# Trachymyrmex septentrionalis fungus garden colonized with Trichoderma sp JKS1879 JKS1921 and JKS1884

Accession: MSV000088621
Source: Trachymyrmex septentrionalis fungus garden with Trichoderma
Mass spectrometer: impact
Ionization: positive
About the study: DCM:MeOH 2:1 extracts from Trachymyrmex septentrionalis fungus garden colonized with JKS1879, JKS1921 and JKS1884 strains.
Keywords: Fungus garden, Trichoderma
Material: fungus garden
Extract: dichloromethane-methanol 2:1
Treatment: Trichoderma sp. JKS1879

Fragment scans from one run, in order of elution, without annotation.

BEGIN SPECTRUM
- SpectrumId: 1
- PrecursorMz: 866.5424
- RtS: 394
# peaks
496.3127/100
397.2435/74
612.4089/53
482.2973/47
284.1606/43
381.2480/36
626.4207/34
608.3743/31
709.4284/29
497.3163/27
695.4059/27
523.3243/26
296.1977/25
613.4093/24
839.5358/24
398.2456/21
509.3059/20
710.4265/18
853.5502/17
412.2541/16
625.3643/14
627.4291/14
END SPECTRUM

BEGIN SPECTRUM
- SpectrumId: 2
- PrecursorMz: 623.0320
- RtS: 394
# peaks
540.0060/100
623.0326/97
477.9892/42
558.0169/36
393.9703/27
475.9926/24
455.9861/19
415.9710/16
413.9774/15
331.9524/13
541.0084/11
351.9592/9
289.9446/7
457.9837/6
353.9541/6
291.9389/6
333.9478/5
269.9386/5
290.9259/5
329.9566/5
373.9637/5
287.9485/5
END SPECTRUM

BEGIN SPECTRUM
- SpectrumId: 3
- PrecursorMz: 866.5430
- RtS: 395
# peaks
496.3113/100
612.4075/55
397.2439/50
284.1599/48
709.4265/38
497.3151/29
608.3753/29
839.5358/25
381.2504/25
613.4117/22
398.2460/18
296.1965/17
523.3273/16
710.4277/15
509.3097/15
412.2540/15
808.4971/14
625.3639/13
626.4257/13
482.2972/12
736.4344/12
609.3824/11
END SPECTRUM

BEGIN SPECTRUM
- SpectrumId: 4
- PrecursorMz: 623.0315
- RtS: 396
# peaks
540.0048/100
623.0334/88
477.9886/40
558.0158/32
393.9692/25
475.9930/24
455.9861/23
413.9760/16
415.9709/14
331.9532/11
541.0082/10
351.9594/9
457.9805/8
289.9430/6
353.9558/6
287.9473/5
269.9362/5
290.9269/5
329.9591/5
478.9891/4
333.9500/4
309.9500/4
END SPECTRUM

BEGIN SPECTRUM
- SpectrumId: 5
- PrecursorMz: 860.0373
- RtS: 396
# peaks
482.2965/100
381.2502/48
612.4051/43
397.2405/40
709.4221/37
594.3612/33
284.1579/29
184.0761/28
613.4091/27
509.3071/26
483.2994/22
383.2264/21
398.2442/21
710.4284/21
825.5085/20
826.5215/17
296.1965/17
270.1469/15
722.4206/14
468.2767/13
808.4991/13
626.4189/12
END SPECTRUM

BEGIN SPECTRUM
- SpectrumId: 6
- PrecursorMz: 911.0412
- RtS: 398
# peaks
512.3045/100
911.0458/67
413.2381/57
739.4292/44
467.3109/44
300.1575/39
648.3990/34
465.2942/29
908.5458/26
740.4469/25
875.5243/24
296.1969/22
513.3026/22
498.2896/20
908.0249/19
725.4244/17
640.3738/17
838.5376/16
649.4093/15
876.5280/15
469.3278/14
909.5270/14
END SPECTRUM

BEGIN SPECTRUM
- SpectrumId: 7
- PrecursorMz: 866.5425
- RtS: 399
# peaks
482.2968/100
709.4252/51
612.4074/46
397.2445/42
284.1598/36
381.2491/29
483.2991/23
839.5379/23
608.3774/22
710.4297/18
296.1961/16
613.4100/15
412.2546/15
523.3201/15
808.4922/14
398.2451/12
509.3094/11
840.5410/10
610.3557/10
736.4365/9
609.3760/9
711.4293/7
END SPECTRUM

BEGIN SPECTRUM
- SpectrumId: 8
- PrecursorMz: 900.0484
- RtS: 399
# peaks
498.2916/100
413.2381/97
512.3091/82
300.1540/76
634.3881/72
875.5351/59
725.4164/54
499.2982/43
876.5392/31
513.3087/31
739.4321/26
726.4264/24
635.3997/24
648.4107/22
853.5514/19
824.4884/18
414.2432/16
296.1928/14
612.4047/14
282.1466/14
215.1393/12
531.2905/12
END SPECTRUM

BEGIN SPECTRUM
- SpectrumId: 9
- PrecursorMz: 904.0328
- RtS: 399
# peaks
904.0333/100
413.2397/49
498.2944/45
725.4185/36
634.3898/35
512.3087/29
875.5322/24
300.1568/24
499.2953/18
876.5352/17
726.4188/17
513.3006/15
635.3959/15
900.5184/14
901.0318/14
296.1958/13
824.4913/11
414.2363/10
626.3575/9
901.5165/9
648.4126/9
612.4087/8
END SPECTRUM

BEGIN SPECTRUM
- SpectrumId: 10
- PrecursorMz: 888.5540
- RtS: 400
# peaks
512.3077/100
413.2391/60
626.4252/48
725.4221/48
300.1565/38
498.2905/33
381.2497/31
513.3133/30
622.3928/23
296.1981/20
867.5716/19
612.4092/18
726.4220/17
824.4927/16
627.4263/16
537.3403/15
509.3087/13
634.3916/12
426.2687/12
414.2419/11
875.5356/11
750.4499/10
END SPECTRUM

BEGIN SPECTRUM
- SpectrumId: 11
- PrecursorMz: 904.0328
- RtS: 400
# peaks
512.3120/100
413.2382/85
498.2922/78
904.0330/67
300.1541/63
725.4188/54
634.3962/49
513.3078/45
648.3985/41
726.4235/33
889.5595/31
875.5399/27
499.2993/27
649.4160/26
467.3145/24
414.2461/21
890.5424/21
635.3953/19
282.1466/18
876.5416/18
824.4966/17
514.3165/16
END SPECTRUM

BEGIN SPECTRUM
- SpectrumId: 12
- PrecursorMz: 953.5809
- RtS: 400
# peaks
769.4829/100
770.4865/50
440.2494/39
355.1960/30
738.4172/28
653.3617/22
282.1826/15
739.4188/14
851.5013/14
654.3666/11
441.2519/11
270.1440/11
771.4918/10
395.2660/8
524.3106/7
375.2224/7
523.3314/6
484.3072/6
568.3063/6
852.5043/6
652.3649/6
356.1996/6
END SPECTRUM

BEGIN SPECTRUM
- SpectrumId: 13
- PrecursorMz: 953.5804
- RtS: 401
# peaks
769.4817/100
770.4851/44
738.4133/32
440.2496/31
653.3611/28
355.1953/18
739.4167/14
851.5015/11
771.4861/11
395.2645/10
282.1813/10
654.3625/8
523.3256/8
441.2518/7
652.3667/7
270.1464/5
852.5038/5
938.5270/5
568.3081/5
375.2226/4
740.4186/4
484.3102/4
END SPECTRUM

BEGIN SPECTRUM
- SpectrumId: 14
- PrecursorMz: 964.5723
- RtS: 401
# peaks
791.4647/100
792.4710/35
440.2480/28
738.4163/27
653.3653/23
769.4804/20
355.1959/16
739.4203/14
851.5044/11
441.2542/10
654.3653/9
793.4727/7
270.1421/7
770.4914/6
375.2233/6
938.5402/5
852.5024/5
674.3578/5
282.1843/4
794.4762/4
568.3129/4
395.2616/4
END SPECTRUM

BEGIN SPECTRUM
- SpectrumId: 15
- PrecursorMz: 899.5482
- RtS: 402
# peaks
512.3076/100
413.2402/65
300.1557/41
513.3062/39
648.4036/39
739.4334/25
414.2427/19
725.4137/19
875.5311/19
282.1436/18
626.4208/17
726.4192/17
381.2458/16
649.4073/16
296.1939/16
498.2925/12
838.4982/12
890.5619/12
876.5449/12
889.5520/11
301.1572/11
612.4078/11
END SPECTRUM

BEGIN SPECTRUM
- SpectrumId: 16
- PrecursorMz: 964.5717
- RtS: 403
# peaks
791.4642/100
792.4649/49
440.2481/40
738.4184/29
769.4808/23
355.1964/23
653.3624/20
851.5053/16
770.4916/13
793.4694/13
441.2528/12
654.3625/10
739.4163/10
270.1457/9
282.1820/9
395.2652/7
356.1932/5
375.2175/5
938.5328/4
852.5122/4
568.3109/3
569.3116/3
END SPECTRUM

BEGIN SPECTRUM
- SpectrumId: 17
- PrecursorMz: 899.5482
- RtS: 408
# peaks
512.3068/100
413.2382/55
300.1546/39
634.3879/30
739.4373/26
875.5312/25
513.3107/24
414.2401/16
740.4441/15
381.2480/13
838.5017/12
876.5374/12
282.1418/10
296.1945/10
612.4057/9
498.2899/8
635.3862/8
640.3664/7
719.4350/6
426.2752/6
537.3412/5
215.1394/5
END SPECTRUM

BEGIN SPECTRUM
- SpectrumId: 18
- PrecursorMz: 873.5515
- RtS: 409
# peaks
496.3138/100
397.2435/97
284.1604/86
612.4086/52
482.2965/42
497.3138/37
723.4460/36
381.2491/35
626.4254/31
608.3723/30
839.5397/29
296.1975/29
412.2582/25
398.2527/22
724.4423/19
613.4124/19
285.1653/16
483.3015/15
840.5482/15
184.0746/15
327.2033/14
639.3878/14
END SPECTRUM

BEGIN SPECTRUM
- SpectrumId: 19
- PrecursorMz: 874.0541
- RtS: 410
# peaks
482.2997/100
397.2401/81
626.4257/60
284.1609/55
695.4122/54
496.3114/53
612.4134/51
184.0752/40
381.2486/40
296.1994/38
622.3884/37
483.2982/29
696.4059/24
537.3451/24
853.5620/24
510.3079/23
426.2657/23
509.3186/22
867.5729/21
794.4642/21
627.4111/20
413.2429/18
END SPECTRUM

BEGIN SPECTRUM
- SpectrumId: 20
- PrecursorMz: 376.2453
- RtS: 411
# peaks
376.2442/100
264.1207/30
316.2231/14
204.1039/14
317.2280/8
200.1273/7
155.1105/7
136.1162/6
164.1106/6
157.1036/5
193.0838/4
300.2823/4
184.0778/3
142.0907/3
262.2632/3
329.2047/3
191.0724/3
231.1018/3
165.1137/3
197.1307/3
249.1641/3
288.1823/3
END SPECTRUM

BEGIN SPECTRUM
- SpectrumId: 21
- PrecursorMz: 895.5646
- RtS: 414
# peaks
512.3068/100
413.2373/45
626.4221/43
739.4338/36
513.3104/24
300.1556/24
867.5668/22
381.2479/22
622.3956/21
627.4277/16
740.4328/14
838.5077/13
868.5688/12
537.3379/11
509.3065/10
296.1955/10
414.2408/10
426.2691/8
750.4482/8
653.4007/8
282.1421/8
301.1569/7
END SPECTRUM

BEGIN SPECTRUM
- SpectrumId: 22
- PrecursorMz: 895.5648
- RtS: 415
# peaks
512.3066/100
413.2390/54
739.4355/39
626.4232/38
513.3124/23
300.1562/22
381.2495/21
867.5677/20
740.4386/18
627.4247/16
622.3912/15
296.1975/12
537.3399/11
509.3074/11
426.2676/9
414.2400/8
838.5042/7
868.5723/7
612.4087/7
640.3673/7
750.4493/7
282.1430/6
END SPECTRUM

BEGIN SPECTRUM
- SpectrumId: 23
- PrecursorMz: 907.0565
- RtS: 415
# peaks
512.3062/100
284.3300/69
413.2374/64
513.3112/39
739.4326/32
300.1539/28
648.4062/22
414.2403/18
889.5482/17
285.3305/15
626.4191/15
740.4379/15
282.1438/13
296.1964/12
649.4072/11
890.5529/9
634.3975/9
514.3088/9
838.5030/8
381.2534/8
509.3096/6
733.4700/6
END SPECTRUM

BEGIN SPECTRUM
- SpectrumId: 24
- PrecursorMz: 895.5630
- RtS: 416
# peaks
512.3043/100
413.2367/48
626.4224/40
300.1545/34
513.3087/30
739.4358/23
381.2502/19
612.4019/17
622.3832/16
740.4393/16
537.3358/16
867.5759/12
482.2950/12
627.4222/12
327.1974/12
509.3101/12
711.4821/11
514.3162/9
709.4274/9
397.2448/9
282.1470/9
640.3704/8
END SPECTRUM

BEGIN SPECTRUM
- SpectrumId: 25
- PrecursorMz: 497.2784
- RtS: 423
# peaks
497.2766/100
441.2155/44
184.0770/11
442.2229/9
494.5535/6
495.5744/5
385.1574/4
307.1072/3
137.1051/3
310.1252/3
235.2153/3
261.1124/3
441.8089/3
495.3050/3
182.0791/3
189.0427/3
175.1157/2
494.5119/2
309.1311/2
168.1374/2
459.2243/2
137.1341/2
END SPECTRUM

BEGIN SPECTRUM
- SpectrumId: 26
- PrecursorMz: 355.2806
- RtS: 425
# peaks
338.3763/100
296.3319/73
355.2791/44
297.3338/15
339.3801/14
100.1181/5
336.3654/5
161.1029/4
107.0955/4
231.1399/4
282.3172/4
99.0864/4
189.1288/3
189.1633/3
298.3502/3
102.0980/3
127.9892/3
219.1723/3
297.2879/3
154.1291/3
135.0862/3
185.1262/3
END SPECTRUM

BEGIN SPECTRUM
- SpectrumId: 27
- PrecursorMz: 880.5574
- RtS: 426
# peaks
496.3118/100
397.2452/59
612.4084/46
284.1606/41
497.3148/33
723.4338/27
381.2458/26
398.2469/20
724.4462/19
853.5453/18
509.3028/18
622.3890/17
613.4138/16
426.2714/15
296.1960/14
537.3336/12
854.5661/11
341.2159/11
750.4451/10
624.3805/9
822.5138/8
653.4021/8
END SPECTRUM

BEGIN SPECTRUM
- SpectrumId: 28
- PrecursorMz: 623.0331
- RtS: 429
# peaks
540.0050/100
623.0324/90
477.9887/36
558.0152/32
475.9929/24
393.9702/21
455.9847/19
413.9741/17
331.9529/14
541.0099/12
415.9717/11
351.9594/8
457.9837/8
289.9433/8
395.9649/5
287.9464/5
291.9405/5
329.9552/4
353.9539/4
290.9266/4
478.9849/4
269.9379/4
END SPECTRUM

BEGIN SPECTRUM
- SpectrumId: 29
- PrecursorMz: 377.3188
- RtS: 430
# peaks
157.1035/100
377.3194/57
159.1193/51
158.1078/14
149.1350/13
171.1189/11
142.0806/7
160.1223/6
107.0896/6
197.1335/5
183.1184/5
253.1957/5
251.1787/5
135.1191/4
121.1066/4
237.1627/4
252.1883/3
185.1342/3
211.1510/3
155.0874/3
109.1048/3
198.1398/2
END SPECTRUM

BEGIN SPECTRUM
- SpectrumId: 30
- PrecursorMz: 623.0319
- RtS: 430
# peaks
623.0329/100
540.0060/95
477.9890/33
558.0166/32
393.9695/21
475.9923/20
455.9875/18
415.9716/14
413.9767/10
541.0088/10
331.9538/10
351.9608/8
457.9817/6
269.9376/5
289.9419/5
395.9661/5
287.9483/4
559.0181/4
329.9576/4
353.9566/4
290.9292/4
478.9915/4
END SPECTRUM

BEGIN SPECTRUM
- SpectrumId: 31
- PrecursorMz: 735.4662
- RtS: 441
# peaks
487.2705/100
575.3570/73
647.3796/69
263.1253/47
501.2812/46
207.1012/41
423.2364/38
184.0756/36
335.2205/35
333.2009/31
407.2384/29
463.2668/28
247.1336/27
613.3717/26
576.3560/23
391.2464/23
485.2861/23
389.2291/22
474.3738/22
435.2350/21
517.3583/20
461.2763/20
END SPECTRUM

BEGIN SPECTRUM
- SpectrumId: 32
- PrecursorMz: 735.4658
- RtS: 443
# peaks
447.2351/100
451.3167/77
452.3169/45
607.3433/42
461.2498/42
647.3754/40
263.1252/30
487.2635/30
575.3553/29
573.3388/27
448.2370/26
463.2653/24
445.2556/21
453.3289/20
557.3480/20
207.1003/19
335.1438/18
435.2338/16
608.3514/15
184.0737/15
648.3768/14
335.2186/14
END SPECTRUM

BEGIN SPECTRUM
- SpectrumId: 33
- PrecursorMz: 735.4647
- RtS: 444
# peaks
447.2319/100
423.2307/78
575.3568/77
184.0727/77
451.3151/70
452.3167/65
647.3773/60
487.2688/59
557.3450/59
435.2317/45
207.1028/42
474.3763/41
317.2041/41
211.0586/40
589.3693/40
407.2439/40
335.2161/38
463.2662/37
607.3399/37
573.3405/36
517.3511/35
461.2465/34
END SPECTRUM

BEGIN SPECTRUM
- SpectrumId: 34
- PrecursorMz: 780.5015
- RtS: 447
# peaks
184.0749/100
313.2751/79
479.3739/74
571.4686/32
493.3868/27
572.4795/24
467.3727/23
480.3779/22
239.2384/20
241.1452/18
153.1271/16
121.1048/15
135.1203/13
119.0882/13
314.2760/12
367.2880/11
282.2778/11
494.3916/11
495.3760/11
109.1037/11
275.2009/10
185.0789/10
END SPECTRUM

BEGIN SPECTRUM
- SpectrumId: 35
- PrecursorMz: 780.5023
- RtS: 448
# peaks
184.0751/100
479.3699/23
313.2716/17
493.3853/14
571.4771/12
314.2818/11
539.3283/11
95.0897/10
135.1235/10
117.0743/9
146.9834/8
602.3801/8
123.1206/8
599.5605/6
207.1002/6
378.1174/6
145.1039/5
495.3686/5
599.4963/5
241.1954/5
298.3492/5
605.4764/5
END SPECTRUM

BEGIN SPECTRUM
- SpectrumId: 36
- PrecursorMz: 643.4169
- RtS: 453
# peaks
277.1048/100
278.1049/13
220.1071/10
347.1849/10
349.1987/9
249.1109/8
643.4233/7
348.1862/4
207.1032/4
247.1294/4
331.1892/4
248.1038/3
543.3253/3
351.2122/3
221.1123/3
350.2025/2
194.0922/2
555.3314/2
219.1030/2
317.2132/2
END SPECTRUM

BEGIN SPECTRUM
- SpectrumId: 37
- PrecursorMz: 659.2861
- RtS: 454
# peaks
659.2861/100
235.0942/20
225.1134/12
347.1815/9
207.1022/8
583.2484/8
184.0754/7
131.0873/6
208.2084/6
247.0946/5
335.2153/5
657.4037/5
339.1567/5
109.1089/5
147.0080/5
137.0614/4
268.1230/4
347.2544/4
327.0566/4
531.4014/4
252.0938/4
345.1704/4
END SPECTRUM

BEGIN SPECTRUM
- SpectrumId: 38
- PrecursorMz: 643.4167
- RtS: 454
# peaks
277.1059/100
220.1111/19
278.1063/16
331.1865/16
347.1790/13
207.1038/11
249.1129/9
317.2146/7
643.4180/7
219.1058/7
279.1120/7
248.1004/7
191.1062/5
349.1934/5
555.3484/5
247.1299/5
221.1114/5
351.2163/4
305.1772/4
184.0713/4
348.1891/3
195.1061/3
END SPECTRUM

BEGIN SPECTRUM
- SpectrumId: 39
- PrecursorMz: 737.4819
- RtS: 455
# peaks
447.2328/100
461.2504/88
184.0763/55
737.4833/54
607.3466/52
263.1273/51
577.3680/43
207.1004/42
573.3430/40
435.2504/29
575.3940/29
423.2334/23
474.3753/21
253.1058/21
335.1513/21
591.3788/21
236.1509/21
333.2054/20
419.2369/20
449.2545/19
198.0511/18
154.0848/18
END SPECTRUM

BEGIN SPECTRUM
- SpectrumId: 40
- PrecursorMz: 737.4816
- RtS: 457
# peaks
447.2371/100
577.3680/41
573.3373/36
448.2384/31
461.2466/28
184.0766/27
263.1261/26
737.4893/26
445.2542/24
236.1505/22
335.1461/21
607.3436/21
559.3557/19
474.3753/19
462.2583/17
473.2587/15
207.1013/14
498.3790/14
475.3949/14
477.2352/12
576.4046/12
153.0554/11
END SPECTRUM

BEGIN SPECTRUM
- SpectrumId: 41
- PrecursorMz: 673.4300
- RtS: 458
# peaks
249.1105/100
251.1244/54
219.0996/45
247.1322/41
207.1008/26
184.0761/16
363.2118/15
347.1842/13
251.0912/13
247.0931/10
379.2066/9
252.1270/8
250.1133/8
318.2156/7
447.3038/7
307.1159/7
671.4311/7
267.1233/6
306.1626/6
364.2159/6
319.1832/5
205.0908/5
END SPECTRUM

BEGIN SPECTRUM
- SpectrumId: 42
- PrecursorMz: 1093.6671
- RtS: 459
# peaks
1093.6602/100
667.6363/35
666.6386/30
934.5640/29
933.5534/26
589.3353/17
265.1465/17
787.4623/14
1090.7305/14
573.3331/13
899.5649/12
601.3436/12
947.5631/11
1005.5829/11
715.4278/10
151.1157/10
603.3576/10
531.2874/10
668.6472/10
769.4520/10
277.2122/10
405.2353/10
END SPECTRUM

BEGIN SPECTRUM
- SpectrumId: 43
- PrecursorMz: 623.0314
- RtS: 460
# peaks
623.0317/100
540.0058/91
558.0167/31
477.9883/31
475.9940/20
393.9703/19
455.9869/17
415.9740/11
541.0076/11
413.9765/11
331.9528/9
351.9567/7
289.9432/6
457.9861/6
559.0202/4
287.9464/4
478.9860/4
353.9560/4
395.9677/4
END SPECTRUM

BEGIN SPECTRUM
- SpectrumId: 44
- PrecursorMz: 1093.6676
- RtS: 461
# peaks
1093.6693/100
933.5595/25
934.5633/14
947.5771/9
773.4463/7
1059.6689/6
931.5718/6
753.4552/5
627.3553/5
771.4691/5
787.4634/5
932.5791/5
1060.6669/5
1005.5809/4
899.5524/4
915.5599/4
935.5626/4
333.2040/4
948.5787/4
613.3357/4
739.4411/4
589.3322/4
END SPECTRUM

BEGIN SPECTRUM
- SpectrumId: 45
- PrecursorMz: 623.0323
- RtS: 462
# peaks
623.0325/100
540.0055/97
477.9882/40
558.0158/33
393.9678/23
475.9935/21
455.9864/20
413.9770/15
415.9727/12
541.0076/11
331.9542/11
351.9597/10
457.9833/7
289.9439/6
373.9644/5
290.9280/5
478.9904/4
333.9498/4
329.9570/4
287.9495/4
353.9548/4
395.9669/4
END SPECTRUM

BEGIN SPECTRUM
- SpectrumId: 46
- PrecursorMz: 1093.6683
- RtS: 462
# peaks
1093.6661/100
933.5572/27
787.4544/17
934.5586/17
1091.6454/17
773.4439/16
666.6409/15
947.5772/14
667.6331/13
948.5742/12
771.4640/11
496.3589/11
739.4406/11
603.3461/10
761.4595/10
769.4399/10
1059.6862/9
627.3501/9
755.4429/9
901.5739/9
935.5696/9
741.4574/8
END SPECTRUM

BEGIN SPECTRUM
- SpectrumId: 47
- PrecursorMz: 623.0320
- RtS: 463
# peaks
540.0060/100
623.0316/99
477.9888/39
558.0169/34
475.9937/20
455.9882/20
393.9701/19
413.9775/15
415.9708/13
331.9521/11
541.0067/10
289.9443/6
457.9841/6
353.9549/6
351.9624/5
395.9679/4
478.9877/4
329.9586/4
291.9395/4
269.9391/4
END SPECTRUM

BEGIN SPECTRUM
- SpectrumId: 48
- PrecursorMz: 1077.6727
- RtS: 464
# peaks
1077.6733/100
917.5480/23
1075.6558/23
918.5815/22
931.5948/18
757.4492/14
571.3229/14
829.4594/14
317.2049/12
701.4341/12
987.5592/12
659.4007/12
900.5560/12
627.3446/12
517.3069/11
555.3278/11
771.4462/11
915.5840/11
643.3762/11
933.5635/11
533.2745/11
547.3086/10
END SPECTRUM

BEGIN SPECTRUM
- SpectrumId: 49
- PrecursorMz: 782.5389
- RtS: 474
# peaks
184.0750/100
201.0384/49
782.5396/38
203.0545/35
320.2561/28
390.2972/26
404.3119/18
554.3294/16
202.0450/14
582.3651/12
583.3671/12
312.1200/12
313.1233/12
612.3748/12
185.0443/11
613.3732/7
764.5244/7
405.3158/7
391.2987/7
420.3061/7
295.1172/6
321.2589/5
END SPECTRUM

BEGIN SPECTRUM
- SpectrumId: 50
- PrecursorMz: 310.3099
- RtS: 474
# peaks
310.3083/100
109.1070/93
142.1313/90
121.1063/85
175.1146/82
275.2740/77
149.1371/70
308.3019/61
151.1105/55
135.1257/54
125.0826/53
151.0795/52
133.1055/52
199.1975/48
179.1095/48
194.1952/47
123.1183/43
268.3157/41
108.0937/41
95.0931/39
136.1217/39
263.2733/37
END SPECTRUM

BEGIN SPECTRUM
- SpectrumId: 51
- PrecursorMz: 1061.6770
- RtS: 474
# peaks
1061.6805/100
973.5836/29
974.6058/18
901.5772/17
263.1294/14
1059.6774/14
813.4879/13
801.4802/10
827.4970/9
743.4426/9
1027.6676/8
275.2021/8
673.3818/8
756.4832/8
885.4892/8
771.4598/8
975.6071/7
741.4555/7
901.6321/7
729.4518/7
599.3563/7
900.6005/6
END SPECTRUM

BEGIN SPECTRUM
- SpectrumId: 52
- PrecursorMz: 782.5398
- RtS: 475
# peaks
184.0755/100
201.0395/23
203.0541/19
782.5388/16
320.2565/15
390.2962/14
312.1154/9
404.3131/7
313.1259/7
554.3229/6
582.3644/6
612.3746/6
202.0472/5
583.3718/5
185.0432/4
185.0793/4
330.1543/4
764.5311/4
321.2601/3
391.2990/3
613.3777/3
405.3148/2
END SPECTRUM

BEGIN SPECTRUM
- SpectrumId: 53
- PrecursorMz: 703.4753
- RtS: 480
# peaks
184.0756/100
615.3845/54
463.2672/28
391.2457/26
527.3007/25
597.3740/18
616.3871/17
211.0554/17
502.3616/17
317.2097/16
223.1330/16
335.2202/16
323.1446/16
475.2664/15
303.1536/15
247.1303/14
311.1412/14
528.3010/11
267.1213/11
445.2532/11
575.3654/10
209.1130/10
END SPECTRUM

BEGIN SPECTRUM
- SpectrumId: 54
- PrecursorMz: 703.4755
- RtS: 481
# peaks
184.0754/100
487.2645/51
575.3541/18
463.2664/15
335.1462/13
615.3835/12
263.1260/12
557.3456/12
124.0915/11
207.1025/10
446.2628/9
576.3532/9
247.1303/9
475.2633/9
488.2666/8
223.1328/8
391.2441/8
464.2732/7
185.0798/7
423.2405/7
247.1669/6
445.2556/6
END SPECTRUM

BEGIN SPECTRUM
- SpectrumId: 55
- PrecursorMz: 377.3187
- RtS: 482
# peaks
157.1041/100
377.3188/54
159.1193/50
158.1063/15
171.1197/13
197.1322/8
149.1356/8
121.1042/8
160.1254/7
142.0814/7
209.1347/6
252.1866/6
251.1743/6
249.1631/4
183.1191/4
211.1521/4
225.1626/4
253.1969/4
184.0755/3
195.1178/3
107.0906/3
185.1331/3
END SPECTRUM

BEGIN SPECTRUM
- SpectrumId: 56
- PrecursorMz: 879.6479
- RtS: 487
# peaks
451.3165/100
452.3193/30
378.3225/10
469.3278/7
377.3199/7
453.3223/5
379.3242/2
470.3276/2
END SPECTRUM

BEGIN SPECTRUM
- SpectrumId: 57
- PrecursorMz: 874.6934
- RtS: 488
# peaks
377.3190/100
378.3226/25
451.3191/17
395.3298/8
393.3192/6
191.1082/5
411.3269/5
429.3329/4
269.1930/4
157.1047/3
498.2845/3
396.3301/3
159.1163/3
135.0859/3
233.2293/3
379.3220/3
135.1239/3
173.1020/3
211.1456/3
184.0745/2
394.3208/2
413.2318/2
END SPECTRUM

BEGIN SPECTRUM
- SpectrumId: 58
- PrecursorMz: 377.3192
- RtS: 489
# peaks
157.1042/100
377.3177/51
159.1203/46
158.1090/14
142.0805/11
171.1192/7
149.1347/7
160.1259/6
197.1346/6
163.1532/6
199.1490/5
251.1792/4
253.1958/4
211.1494/4
181.1047/4
107.0900/4
195.1195/3
250.1735/3
237.1617/3
109.1061/3
223.1471/3
235.1541/3
END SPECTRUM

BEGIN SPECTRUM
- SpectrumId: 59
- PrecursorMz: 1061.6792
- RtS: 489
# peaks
1061.6764/100
973.5870/73
974.5903/39
975.5938/18
813.4811/18
333.2028/16
629.3677/16
741.4587/14
715.4388/13
811.4981/13
603.3544/12
901.5662/12
755.4766/12
795.4675/10
814.4828/10
699.4454/9
641.3645/9
643.3837/9
667.3801/9
885.4971/9
843.5632/8
683.4449/8
END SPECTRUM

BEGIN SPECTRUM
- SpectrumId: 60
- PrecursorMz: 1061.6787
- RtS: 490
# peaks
1061.6771/100
973.5910/70
974.5943/45
813.4745/21
901.5676/20
755.4721/19
629.3647/16
741.4606/13
814.4839/13
975.5973/12
756.4693/12
699.4457/11
333.2022/11
729.4479/11
902.5761/10
827.4882/10
603.3497/10
643.3791/9
867.5674/9
653.3658/9
445.2524/9
573.3426/8
END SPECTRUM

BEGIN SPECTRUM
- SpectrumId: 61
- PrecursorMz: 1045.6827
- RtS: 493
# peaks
1045.6837/100
957.5923/57
958.5958/26
885.5726/25
886.5746/13
797.4824/12
867.5656/12
741.4587/11
959.6000/10
739.4727/10
755.4725/10
811.4956/8
1043.6653/8
773.4899/8
629.3643/8
798.4877/7
899.5864/7
725.4658/7
900.5897/7
333.2050/7
883.5786/7
901.5778/6
END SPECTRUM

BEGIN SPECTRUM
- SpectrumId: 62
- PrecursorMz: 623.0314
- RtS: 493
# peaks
623.0323/100
540.0047/97
477.9902/38
558.0165/30
475.9948/22
393.9687/21
455.9863/19
413.9751/15
415.9720/15
541.0078/11
331.9540/9
351.9601/8
289.9446/7
457.9838/6
620.7026/5
463.3370/5
353.9545/5
373.9648/5
291.9386/4
478.9857/4
277.2144/4
391.9742/4
END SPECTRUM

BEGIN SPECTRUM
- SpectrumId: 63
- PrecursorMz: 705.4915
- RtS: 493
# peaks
487.2644/100
184.0749/90
575.3554/60
463.2644/57
617.4006/50
557.3459/35
263.1252/32
488.2672/31
423.2336/29
207.1004/28
435.2343/22
576.3563/22
577.3686/17
223.1307/14
335.2162/14
391.2456/14
446.2633/12
464.2718/12
618.4032/12
705.4943/12
335.1477/12
475.2677/11
END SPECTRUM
